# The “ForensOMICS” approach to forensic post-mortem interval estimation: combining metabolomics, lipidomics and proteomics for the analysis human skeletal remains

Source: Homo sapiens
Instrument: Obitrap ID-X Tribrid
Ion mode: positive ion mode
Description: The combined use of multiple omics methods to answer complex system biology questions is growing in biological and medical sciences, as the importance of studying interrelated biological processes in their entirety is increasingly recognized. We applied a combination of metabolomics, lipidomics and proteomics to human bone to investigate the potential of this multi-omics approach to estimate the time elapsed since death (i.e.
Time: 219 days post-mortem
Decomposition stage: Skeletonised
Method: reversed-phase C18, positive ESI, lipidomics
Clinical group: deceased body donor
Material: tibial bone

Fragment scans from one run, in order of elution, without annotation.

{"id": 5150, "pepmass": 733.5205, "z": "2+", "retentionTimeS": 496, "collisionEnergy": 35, "peak_list": [[735.661,24],[593.543,100],[592.541,14],[419.354,14],[184.074,17],[173.462,58],[147.361,21],[147.351,17],[147.341,15],[133.086,37]]}

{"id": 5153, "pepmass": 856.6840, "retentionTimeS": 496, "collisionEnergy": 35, "peak_list": [[798.244,99],[514.500,81],[293.280,97],[245.107,81],[197.081,100],[145.846,67],[117.158,56],[95.086,65],[94.973,48],[91.932,47]]}

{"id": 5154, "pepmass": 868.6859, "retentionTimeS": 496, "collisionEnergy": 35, "peak_list": [[518.749,64],[241.215,100],[211.062,70],[142.973,57],[135.041,53],[115.116,45],[95.115,39]]}

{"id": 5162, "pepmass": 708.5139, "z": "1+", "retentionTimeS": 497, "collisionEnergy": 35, "peak_list": [[665.468,100],[609.404,44],[608.402,14],[553.341,45],[552.338,18],[497.278,41],[496.275,28],[441.215,13],[440.212,26],[384.149,13]]}

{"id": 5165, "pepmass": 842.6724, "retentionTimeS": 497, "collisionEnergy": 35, "peak_list": [[797.647,100],[626.713,26],[571.765,25],[490.228,22],[472.564,25],[420.456,21],[209.792,23],[203.828,21],[194.212,22],[190.939,18]]}

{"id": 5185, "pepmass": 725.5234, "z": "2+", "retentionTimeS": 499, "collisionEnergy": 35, "peak_list": [[727.626,92],[447.385,19],[430.378,34],[429.374,50],[367.337,24],[221.139,22],[177.113,45],[173.462,100],[165.091,44],[133.086,75]]}

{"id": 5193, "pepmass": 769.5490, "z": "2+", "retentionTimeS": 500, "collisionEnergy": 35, "peak_list": [[1256.909,15],[429.375,12],[385.370,16],[341.342,13],[309.192,16],[221.139,21],[177.113,42],[173.465,43],[173.456,45],[133.086,100]]}

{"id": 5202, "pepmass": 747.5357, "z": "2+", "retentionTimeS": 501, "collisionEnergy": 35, "peak_list": [[749.602,20],[469.370,12],[341.343,13],[282.280,46],[221.139,10],[177.113,31],[173.460,100],[165.092,9],[134.089,11],[133.086,57]]}

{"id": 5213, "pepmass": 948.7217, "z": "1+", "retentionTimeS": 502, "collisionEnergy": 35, "peak_list": [[841.584,32],[621.456,30],[563.054,39],[423.247,33],[415.320,39],[204.165,33],[177.113,32],[133.086,100],[121.124,21]]}

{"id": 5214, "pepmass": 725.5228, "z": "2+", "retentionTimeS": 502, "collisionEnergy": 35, "peak_list": [[727.625,24],[709.612,14],[447.385,11],[430.378,31],[429.374,50],[383.333,17],[367.337,33],[173.460,100],[165.091,21],[133.086,37]]}

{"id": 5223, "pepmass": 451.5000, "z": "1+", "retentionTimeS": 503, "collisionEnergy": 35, "peak_list": [[451.500,100],[173.461,4]]}

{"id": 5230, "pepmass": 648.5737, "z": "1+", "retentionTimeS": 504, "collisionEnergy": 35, "peak_list": [[648.573,100],[582.347,1],[395.431,1],[178.216,1],[133.086,1],[120.936,1],[89.060,1]]}

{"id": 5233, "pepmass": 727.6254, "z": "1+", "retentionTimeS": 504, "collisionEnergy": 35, "peak_list": [[727.632,68],[709.621,19],[447.389,47],[429.378,100],[177.093,9],[165.093,76],[163.114,14],[149.097,8],[135.082,10],[89.061,9]]}

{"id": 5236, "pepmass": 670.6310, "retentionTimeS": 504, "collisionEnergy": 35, "peak_list": [[670.630,100],[652.589,1],[187.232,1],[138.837,1],[89.060,1]]}

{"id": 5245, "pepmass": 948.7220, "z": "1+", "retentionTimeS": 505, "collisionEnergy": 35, "peak_list": [[932.695,64],[524.208,33],[442.234,40],[415.339,40],[357.873,35],[306.329,39],[284.297,37],[162.176,32],[133.086,100],[105.014,24]]}

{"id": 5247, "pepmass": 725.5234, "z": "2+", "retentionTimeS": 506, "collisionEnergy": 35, "peak_list": [[727.625,99],[447.385,42],[429.374,100],[367.337,32],[177.112,36],[173.460,93],[165.091,59],[147.362,33],[147.352,28],[133.086,65]]}

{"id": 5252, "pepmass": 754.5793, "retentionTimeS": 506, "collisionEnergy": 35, "peak_list": [[754.580,17],[680.544,9],[472.418,10],[458.734,2],[429.374,5],[252.175,12],[179.107,2],[165.091,100],[143.086,2],[133.086,3]]}

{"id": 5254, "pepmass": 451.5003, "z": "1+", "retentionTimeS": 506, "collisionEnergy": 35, "peak_list": [[451.500,100],[271.788,1],[114.912,1],[74.097,1]]}

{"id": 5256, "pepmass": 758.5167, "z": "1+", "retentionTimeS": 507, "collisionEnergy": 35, "peak_list": [[758.517,29],[617.550,8],[429.088,4],[359.030,5],[330.151,100],[299.062,5],[192.119,7],[184.074,7],[165.091,79],[109.101,3]]}

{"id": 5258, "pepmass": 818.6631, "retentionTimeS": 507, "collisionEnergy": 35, "peak_list": [[720.690,11],[524.507,11],[510.490,42],[506.495,49],[492.479,100],[478.465,5],[474.470,7],[430.381,15],[391.919,5],[89.060,9]]}

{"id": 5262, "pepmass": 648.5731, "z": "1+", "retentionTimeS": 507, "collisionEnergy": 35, "peak_list": [[648.573,100],[603.409,1],[601.763,1],[520.421,1],[423.954,1],[346.792,1],[240.834,1],[238.021,1],[94.025,1]]}

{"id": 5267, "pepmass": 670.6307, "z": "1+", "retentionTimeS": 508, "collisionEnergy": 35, "peak_list": [[670.631,100],[234.158,1],[214.127,1],[214.010,1],[204.885,1],[174.022,1],[168.168,1],[166.905,1],[151.098,1],[89.060,1]]}

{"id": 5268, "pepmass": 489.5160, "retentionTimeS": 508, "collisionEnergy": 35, "peak_list": [[489.516,100],[429.370,1]]}

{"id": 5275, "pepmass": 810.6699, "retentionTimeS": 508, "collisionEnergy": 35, "peak_list": [[574.861,99],[462.462,95],[434.205,94],[315.170,89],[308.329,100],[285.748,90],[284.036,98],[182.190,88],[168.121,83],[142.145,78]]}

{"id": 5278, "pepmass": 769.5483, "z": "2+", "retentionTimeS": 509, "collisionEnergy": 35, "peak_list": [[1245.229,9],[943.572,9],[769.551,23],[641.249,9],[385.368,14],[341.342,17],[221.139,19],[177.112,47],[173.462,100],[133.086,85]]}

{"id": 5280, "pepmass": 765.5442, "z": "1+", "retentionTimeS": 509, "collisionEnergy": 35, "peak_list": [[765.545,100],[733.519,12],[691.509,5],[485.165,2],[482.353,2],[243.064,4],[243.011,2],[223.238,2],[192.143,2],[85.062,2]]}

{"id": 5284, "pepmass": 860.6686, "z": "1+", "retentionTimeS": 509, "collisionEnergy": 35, "peak_list": [[844.644,79],[788.605,71],[643.254,58],[519.148,59],[501.852,57],[425.813,72],[416.674,65],[278.206,57],[133.163,59],[133.086,100]]}

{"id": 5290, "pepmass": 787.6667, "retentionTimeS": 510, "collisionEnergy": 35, "peak_list": [[787.669,8],[706.596,6],[624.392,6],[598.608,6],[531.490,23],[448.841,5],[197.081,6],[184.074,100],[173.132,5],[86.097,6]]}

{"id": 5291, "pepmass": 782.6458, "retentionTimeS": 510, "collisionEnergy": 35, "peak_list": [[764.636,29],[639.203,22],[602.585,29],[455.443,21],[451.121,23],[312.729,25],[264.269,100],[236.238,25],[173.090,20],[135.868,22]]}

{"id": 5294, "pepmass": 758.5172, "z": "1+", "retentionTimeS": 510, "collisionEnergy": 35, "peak_list": [[758.515,40],[617.548,5],[429.089,3],[359.029,4],[355.072,3],[330.151,100],[299.062,5],[192.119,7],[184.074,3],[165.091,75]]}

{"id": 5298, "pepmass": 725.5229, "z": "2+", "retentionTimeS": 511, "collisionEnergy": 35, "peak_list": [[291.097,7],[280.264,17],[268.319,8],[247.622,8],[221.139,14],[197.081,17],[177.113,18],[173.459,100],[165.091,14],[133.086,56]]}

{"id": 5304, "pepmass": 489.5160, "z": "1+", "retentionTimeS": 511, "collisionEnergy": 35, "peak_list": [[489.516,100],[89.060,1]]}

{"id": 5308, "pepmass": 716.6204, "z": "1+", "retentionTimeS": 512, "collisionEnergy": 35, "peak_list": [[503.312,5],[369.356,100],[241.219,6],[177.114,6],[161.134,11],[147.118,9],[135.118,10],[133.087,15],[109.102,8],[89.060,16]]}

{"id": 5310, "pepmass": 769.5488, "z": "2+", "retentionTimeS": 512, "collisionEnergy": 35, "peak_list": [[1300.915,9],[769.544,17],[761.531,12],[341.341,16],[309.193,9],[283.175,11],[221.139,17],[177.112,44],[173.460,100],[133.086,80]]}

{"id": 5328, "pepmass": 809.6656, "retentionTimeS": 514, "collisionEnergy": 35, "peak_list": [[809.672,100],[629.604,59],[442.079,50],[264.269,50],[262.254,91],[224.097,41],[219.935,47],[165.852,43],[164.896,37],[139.003,33]]}

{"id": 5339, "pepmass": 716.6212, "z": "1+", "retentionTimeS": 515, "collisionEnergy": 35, "peak_list": [[503.312,7],[369.356,100],[241.219,6],[175.150,7],[161.134,9],[147.118,10],[135.118,7],[133.087,13],[95.086,6],[89.060,18]]}

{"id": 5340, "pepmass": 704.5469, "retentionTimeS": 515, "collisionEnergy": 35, "peak_list": [[704.555,100],[644.200,4],[322.158,4],[237.288,5],[177.114,10],[164.095,79],[133.087,24],[129.969,5],[89.060,44],[87.045,8]]}

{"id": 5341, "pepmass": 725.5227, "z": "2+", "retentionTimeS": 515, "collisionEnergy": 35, "peak_list": [[430.377,16],[341.343,14],[280.264,46],[221.139,17],[177.112,37],[173.467,20],[173.458,100],[165.091,14],[134.090,15],[133.086,67]]}

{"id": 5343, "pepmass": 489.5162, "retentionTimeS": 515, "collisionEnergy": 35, "peak_list": [[489.516,100],[429.370,2],[411.484,1],[360.210,2],[344.283,1],[238.152,1],[221.266,2],[165.990,1],[134.133,1],[89.060,2]]}

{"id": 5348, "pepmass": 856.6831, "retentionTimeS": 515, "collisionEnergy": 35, "peak_list": [[804.901,84],[769.108,83],[684.772,84],[617.821,87],[520.413,87],[467.005,82],[287.039,81],[230.752,69],[197.082,100],[178.203,72]]}

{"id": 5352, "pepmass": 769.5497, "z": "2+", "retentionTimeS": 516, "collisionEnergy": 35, "peak_list": [[1124.830,12],[769.548,28],[761.536,12],[341.342,15],[221.139,28],[199.125,12],[177.112,51],[173.463,73],[173.454,22],[133.086,100]]}

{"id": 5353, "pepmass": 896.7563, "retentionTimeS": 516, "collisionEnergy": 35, "peak_list": [[516.335,93],[420.356,100],[316.151,93],[208.795,80],[165.091,85],[146.982,86],[131.149,67],[96.977,60]]}

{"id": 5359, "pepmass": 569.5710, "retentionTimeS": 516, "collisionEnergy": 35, "peak_list": [[569.572,18],[551.561,100],[533.550,6],[299.314,14],[298.311,14],[281.304,11],[280.300,9],[271.283,9],[270.280,10],[89.060,5]]}

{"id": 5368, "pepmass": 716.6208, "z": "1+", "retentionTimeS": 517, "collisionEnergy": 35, "peak_list": [[503.311,7],[369.356,100],[241.219,6],[177.114,5],[161.134,11],[147.118,10],[135.118,6],[133.087,13],[109.102,5],[89.060,13]]}

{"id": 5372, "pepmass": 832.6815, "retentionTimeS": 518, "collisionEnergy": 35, "peak_list": [[734.704,11],[524.505,32],[520.511,5],[506.495,100],[492.479,6],[488.485,6],[252.269,3],[184.074,18],[95.086,3],[89.060,4]]}

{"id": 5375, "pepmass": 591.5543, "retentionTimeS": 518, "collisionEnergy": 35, "peak_list": [[591.552,100],[573.545,43],[546.403,37],[531.489,7],[435.486,6],[429.041,6],[267.929,6],[235.225,34],[234.222,39],[97.038,6]]}

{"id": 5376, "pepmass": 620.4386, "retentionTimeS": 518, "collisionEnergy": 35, "peak_list": [[620.445,100],[603.413,25],[277.217,25],[239.149,27],[233.191,16],[227.201,13],[133.086,38],[121.065,14],[89.060,38],[87.044,12]]}

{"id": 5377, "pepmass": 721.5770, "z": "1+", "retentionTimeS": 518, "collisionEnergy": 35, "peak_list": [[721.582,100],[704.115,3],[676.487,3],[443.368,3],[428.044,3],[385.910,3],[353.234,38],[293.298,17],[222.245,3],[193.215,2]]}

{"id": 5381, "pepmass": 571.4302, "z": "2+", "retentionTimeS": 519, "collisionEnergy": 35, "peak_list": [[730.700,18],[573.609,23],[573.362,39],[556.429,20],[555.432,72],[373.233,22],[177.112,46],[173.464,99],[173.455,41],[133.086,100]]}

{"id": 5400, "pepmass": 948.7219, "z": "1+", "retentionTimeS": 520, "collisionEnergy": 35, "peak_list": [[932.691,79],[555.742,35],[486.140,39],[476.743,44],[186.966,34],[177.112,45],[168.162,38],[151.950,25],[133.086,100],[107.012,25]]}

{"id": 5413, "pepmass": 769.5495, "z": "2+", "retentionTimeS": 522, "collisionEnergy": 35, "peak_list": [[769.548,25],[761.537,11],[353.218,11],[341.342,18],[283.175,12],[221.139,32],[199.125,11],[177.112,51],[173.461,78],[133.086,100]]}

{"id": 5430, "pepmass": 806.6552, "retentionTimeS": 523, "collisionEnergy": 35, "peak_list": [[364.237,70],[275.239,64],[212.054,69],[184.073,77],[165.091,100],[138.904,47],[133.086,67],[89.060,44]]}

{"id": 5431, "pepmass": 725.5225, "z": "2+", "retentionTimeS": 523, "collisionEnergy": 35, "peak_list": [[1125.828,14],[717.511,17],[430.376,18],[309.192,13],[221.139,25],[177.112,58],[173.459,74],[165.091,14],[134.089,14],[133.086,100]]}

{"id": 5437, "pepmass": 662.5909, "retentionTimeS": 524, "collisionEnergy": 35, "peak_list": [[662.589,100],[644.582,2],[582.950,1],[322.713,1],[284.258,1],[171.123,1],[115.087,4],[89.060,1],[81.070,1],[81.045,1]]}

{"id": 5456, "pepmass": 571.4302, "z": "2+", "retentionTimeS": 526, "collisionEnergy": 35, "peak_list": [[573.363,39],[555.437,66],[373.235,25],[371.228,34],[177.112,33],[173.458,93],[147.360,42],[147.349,25],[134.090,27],[133.086,100]]}

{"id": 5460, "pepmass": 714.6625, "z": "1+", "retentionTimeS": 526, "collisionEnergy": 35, "peak_list": [[551.506,66],[544.716,35],[441.324,47],[369.356,46],[286.277,44],[173.082,52],[165.092,39],[113.060,100],[95.086,41],[83.050,38]]}

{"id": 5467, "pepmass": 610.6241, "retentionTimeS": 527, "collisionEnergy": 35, "peak_list": [[592.568,39],[565.568,95],[355.071,31],[324.327,25],[310.311,100],[309.328,26],[306.316,77],[292.300,24],[282.280,97],[281.295,35]]}

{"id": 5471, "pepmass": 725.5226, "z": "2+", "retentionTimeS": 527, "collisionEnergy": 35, "peak_list": [[727.609,31],[708.603,13],[429.374,22],[369.353,13],[341.342,12],[177.113,30],[173.467,14],[173.458,100],[165.091,31],[133.086,60]]}

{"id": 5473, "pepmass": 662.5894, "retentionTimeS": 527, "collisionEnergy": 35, "peak_list": [[662.589,100],[644.578,2],[622.350,1],[456.038,1],[277.025,1],[243.291,1],[236.273,1],[158.950,1],[118.008,1],[115.087,1]]}

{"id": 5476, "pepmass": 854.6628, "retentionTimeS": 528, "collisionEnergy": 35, "peak_list": [[664.156,50],[626.289,61],[367.656,49],[363.339,100],[212.175,50],[206.178,43],[199.975,43],[175.874,43],[149.980,45],[141.978,39]]}
